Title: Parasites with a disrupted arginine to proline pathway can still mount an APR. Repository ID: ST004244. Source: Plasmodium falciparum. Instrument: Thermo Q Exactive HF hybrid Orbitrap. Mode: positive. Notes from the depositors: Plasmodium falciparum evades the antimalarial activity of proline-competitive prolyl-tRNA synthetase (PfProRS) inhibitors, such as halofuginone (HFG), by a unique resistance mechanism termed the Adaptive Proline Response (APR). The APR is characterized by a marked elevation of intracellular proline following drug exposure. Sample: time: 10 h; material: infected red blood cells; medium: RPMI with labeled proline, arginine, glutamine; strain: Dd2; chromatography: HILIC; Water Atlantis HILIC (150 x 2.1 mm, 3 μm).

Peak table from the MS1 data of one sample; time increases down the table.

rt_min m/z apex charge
12.42 72.081 4.2e5 -
12.43 84.960 5.3e5 -
12.43 125.986 1.5e6 -
12.44 84.960 6.1e5 -
12.44 199.189 6.4e5 -
12.44 194.154 4.1e5 -
12.45 197.173 5.0e5 -
12.45 163.133 1.1e6 -
12.45 112.112 5.5e5 -
12.46 125.986 1.5e6 -
12.46 167.013 5.4e5 -
12.46 184.073 2.5e6 -
12.46 129.139 1.7e6 -
12.47 187.225 1.5e6 -
12.47 172.133 9.3e5 -
12.47 74.096 1.3e6 -
12.47 130.159 8.1e5 -
12.47 102.128 4.1e5 -
12.47 118.086 1.2e6 -
12.47 141.000 1.0e6 -
12.47 144.982 9.8e5 -
12.47 84.960 6.3e5 -
12.48 141.958 2.8e6 -
12.48 118.065 7.8e5 -
12.49 141.000 9.3e5 -
12.50 130.159 7.1e5 -
12.50 129.139 1.6e6 -
12.50 112.112 4.8e5 -
12.50 141.958 3.2e6 -
12.50 187.225 1.4e6 -
12.50 125.986 1.4e6 -
12.50 118.086 1.2e6 -
12.51 147.168 2.0e6 -
12.51 74.096 1.2e6 -
12.51 144.982 1.1e6 -
12.51 130.159 7.4e5 -
12.51 146.980 5.0e5 -
12.51 182.985 2.2e6 -
12.51 216.085 1.9e6 -
12.51 159.969 6.7e5 -
12.52 141.958 3.3e6 -
12.52 158.027 3.1e6 -
12.52 141.000 1.0e6 1
12.52 167.013 5.2e5 -
12.53 100.075 3.5e6 -
12.53 125.986 1.5e6 -
12.53 118.065 7.1e5 -
12.54 129.139 1.7e6 -
12.54 141.000 9.8e5 -
12.54 167.013 4.7e5 -
12.54 102.128 3.9e5 -
12.54 184.073 2.2e6 -
12.54 187.225 1.6e6 -
12.54 130.159 8.8e5 -
12.55 144.982 1.1e6 -
12.55 184.985 4.8e5 -
12.55 146.980 4.3e5 -
12.56 129.139 1.4e6 -
12.56 124.087 4.4e5 -
12.56 84.960 6.2e5 -
12.57 199.189 5.5e5 1
12.57 141.000 1.1e6 -
12.58 194.154 4.2e5 -
12.58 125.986 1.5e6 -
12.58 118.086 1.2e6 -
12.59 182.985 2.4e6 -
12.59 144.982 1.1e6 -
12.59 146.980 4.8e5 -
12.59 130.159 7.2e5 -
12.60 100.075 3.2e6 -
12.60 125.986 1.5e6 -
12.60 163.133 1.2e6 -
12.60 167.013 5.9e5 -
12.61 129.139 1.5e6 -
12.61 112.112 4.7e5 -
12.61 216.085 1.9e6 -
12.61 141.958 3.3e6 -
12.62 74.096 1.3e6 -
12.62 118.086 1.2e6 -
12.62 146.980 4.8e5 -
12.62 102.128 3.9e5 -
12.62 231.116 1.1e6 -
12.62 130.159 7.9e5 -
12.63 144.982 1.3e6 -
12.63 184.985 6.2e5 -
12.63 100.076 3.4e6 -
12.64 141.000 1.1e6 -
12.65 130.159 8.0e5 -
12.65 184.073 1.8e6 -
12.65 118.065 7.4e5 -
12.65 146.980 7.0e5 -
12.65 84.960 6.1e5 -
12.65 97.969 5.1e5 -
12.66 144.982 1.6e6 -
12.66 125.986 1.5e6 -
12.66 159.969 1.4e6 -
12.66 113.964 7.7e5 -
12.66 139.963 4.3e5 -
12.68 158.027 2.9e6 -
12.68 129.139 1.3e6 -
12.68 118.086 1.2e6 -
12.69 141.000 9.0e5 -
12.69 172.133 8.4e5 -
12.69 130.159 7.7e5 -
12.69 146.980 5.8e5 -
12.69 124.087 4.3e5 -
12.69 102.128 4.2e5 -
12.70 100.075 3.4e6 -
12.70 113.964 8.0e5 -
12.70 143.959 6.2e5 -
12.70 197.173 4.6e5 -
12.70 163.133 1.1e6 -
12.70 84.960 5.9e5 -
12.72 187.225 1.6e6 -
12.72 112.112 4.4e5 -
12.72 118.086 1.2e6 -
12.72 172.133 8.7e5 -
12.72 144.982 1.6e6 1
12.72 159.969 1.4e6 -
12.72 184.985 1.1e6 -
12.72 97.969 5.9e5 -
12.72 139.963 4.3e5 -
12.73 118.065 6.7e5 -
12.73 125.986 1.4e6 -
12.74 167.013 4.8e5 -
12.74 102.128 4.0e5 -
12.75 184.073 1.6e6 -
12.75 129.139 1.4e6 -
12.75 100.076 3.2e6 -
12.75 118.086 1.3e6 -
12.75 74.096 1.1e6 -
12.75 130.159 8.3e5 -
12.75 141.000 1.0e6 -
12.75 146.980 5.2e5 -
12.76 187.225 1.4e6 -
12.76 118.065 7.4e5 -
12.76 124.087 4.5e5 -
12.77 102.128 4.0e5 -
12.77 129.139 1.3e6 -
12.77 172.133 8.9e5 -
12.77 197.173 5.0e5 -
12.78 184.073 1.5e6 -
12.78 130.159 7.8e5 -
12.78 167.013 5.3e5 -
12.78 194.154 4.0e5 -
12.79 100.075 3.4e6 -
12.79 84.960 5.5e5 -
12.79 118.086 1.2e6 -
12.79 139.963 4.1e5 -
12.79 144.982 1.3e6 -
12.79 159.969 1.3e6 1
12.79 146.980 5.8e5 -
12.80 130.159 7.3e5 -
12.80 97.969 5.6e5 -
12.80 143.959 4.4e5 1
12.80 158.027 3.3e6 -
12.80 216.085 2.0e6 -
12.80 141.000 1.1e6 -
12.81 74.096 1.1e6 -
12.81 199.188 7.4e5 -
12.81 167.013 4.6e5 -
12.82 74.096 1.2e6 -
12.82 130.159 7.8e5 -
12.84 141.958 3.2e6 -
12.84 125.986 1.4e6 -
12.85 214.095 4.0e5 -
12.86 118.065 7.2e5 -
12.86 172.133 9.2e5 -
12.86 74.096 1.2e6 -
12.86 197.173 4.9e5 1
12.87 125.986 1.5e6 -
12.87 129.139 1.3e6 -
12.87 130.159 8.4e5 -
12.87 182.985 2.1e6 -
12.87 118.086 1.2e6 -
12.87 159.969 5.9e5 -
12.87 184.985 4.4e5 -
12.88 144.982 7.7e5 -
12.88 167.013 5.5e5 -
12.88 84.960 6.3e5 -
12.89 112.112 4.0e5 -
12.89 118.086 1.1e6 -
12.91 187.225 1.3e6 -
12.91 84.960 5.0e5 -
12.92 147.168 1.5e6 -
12.92 184.073 1.2e6 -
12.92 84.960 5.7e5 -
12.93 231.116 1.1e6 -
12.93 158.027 2.9e6 -
12.93 118.065 7.0e5 -
12.94 125.986 1.4e6 -
12.94 118.086 1.2e6 -
12.94 129.139 1.2e6 -
12.95 141.958 2.5e6 -
12.95 182.985 1.7e6 -
12.95 184.073 1.2e6 -
12.95 84.960 6.3e5 -
12.95 196.169 3.7e6 -
12.95 163.133 1.2e6 -
12.96 100.075 3.4e6 -
